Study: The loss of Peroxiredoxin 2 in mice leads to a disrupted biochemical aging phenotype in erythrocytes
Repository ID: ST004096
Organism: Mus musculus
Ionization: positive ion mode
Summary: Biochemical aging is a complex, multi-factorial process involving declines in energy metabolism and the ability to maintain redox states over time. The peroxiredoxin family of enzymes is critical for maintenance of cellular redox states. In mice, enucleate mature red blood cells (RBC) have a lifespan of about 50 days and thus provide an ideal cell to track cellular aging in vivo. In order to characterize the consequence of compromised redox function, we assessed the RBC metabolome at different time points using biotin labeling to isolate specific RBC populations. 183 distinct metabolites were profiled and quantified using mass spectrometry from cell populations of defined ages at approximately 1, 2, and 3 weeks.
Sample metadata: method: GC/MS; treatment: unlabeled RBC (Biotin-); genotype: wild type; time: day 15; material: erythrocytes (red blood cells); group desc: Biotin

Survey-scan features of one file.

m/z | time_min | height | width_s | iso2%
434.4 | 10.74 | 9.4e4 | 1 | -
272.1 | 10.74 | 9.4e4 | 1 | -
186.2 | 10.74 | 9.3e4 | 2 | -
57.1 | 10.74 | 8.4e4 | 1 | -
216.4 | 10.74 | 8.2e4 | 1 | -
116.3 | 10.74 | 8.0e4 | 2 | -
171.4 | 10.74 | 7.7e4 | 1 | -
160.0 | 10.74 | 7.5e4 | 1 | -
82.1 | 10.74 | 7.2e4 | 2 | -
329.2 | 10.74 | 7.1e4 | 2 | -
215.9 | 10.74 | 7.0e4 | 1 | -
153.3 | 10.74 | 6.9e4 | 1 | -
76.0 | 10.74 | 6.9e4 | 3 | -
70.1 | 10.74 | 6.7e4 | 1 | -
177.2 | 10.74 | 6.5e4 | 2 | -
220.1 | 10.74 | 6.4e4 | 1 | -
151.1 | 10.74 | 6.3e4 | 1 | -
144.2 | 10.74 | 6.3e4 | 2 | -
59.1 | 10.74 | 2.6e5 | 1 | -
201.3 | 10.74 | 1.7e5 | 1 | -
132.9 | 10.74 | 1.6e5 | 1 | -
102.0 | 10.74 | 1.4e5 | 1 | -
202.3 | 10.74 | 1.4e5 | 2 | -
77.1 | 10.74 | 1.3e5 | 3 | -
71.2 | 10.74 | 1.1e5 | 1 | -
219.2 | 10.74 | 1.1e5 | 1 | -
84.2 | 10.74 | 7.5e4 | 2 | -
101.1 | 10.74 | 6.8e4 | 1 | -
71.7 | 10.74 | 6.8e4 | 4 | -
67.1 | 10.74 | 6.4e4 | 1 | -
280.9 | 10.76 | 7.3e4 | 3 | -
96.0 | 10.77 | 6.7e4 | 1 | -
206.7 | 10.77 | 2.1e5 | 1 | -
221.1 | 10.78 | 6.7e4 | 2 | -
72.4 | 10.79 | 9.6e4 | 2 | -
55.1 | 10.80 | 1.2e5 | 1 | -
209.1 | 10.80 | 8.7e4 | 2 | -
56.1 | 10.80 | 8.0e4 | 2 | -
129.0 | 10.80 | 7.6e4 | 1 | -
117.1 | 10.80 | 7.0e4 | 2 | -
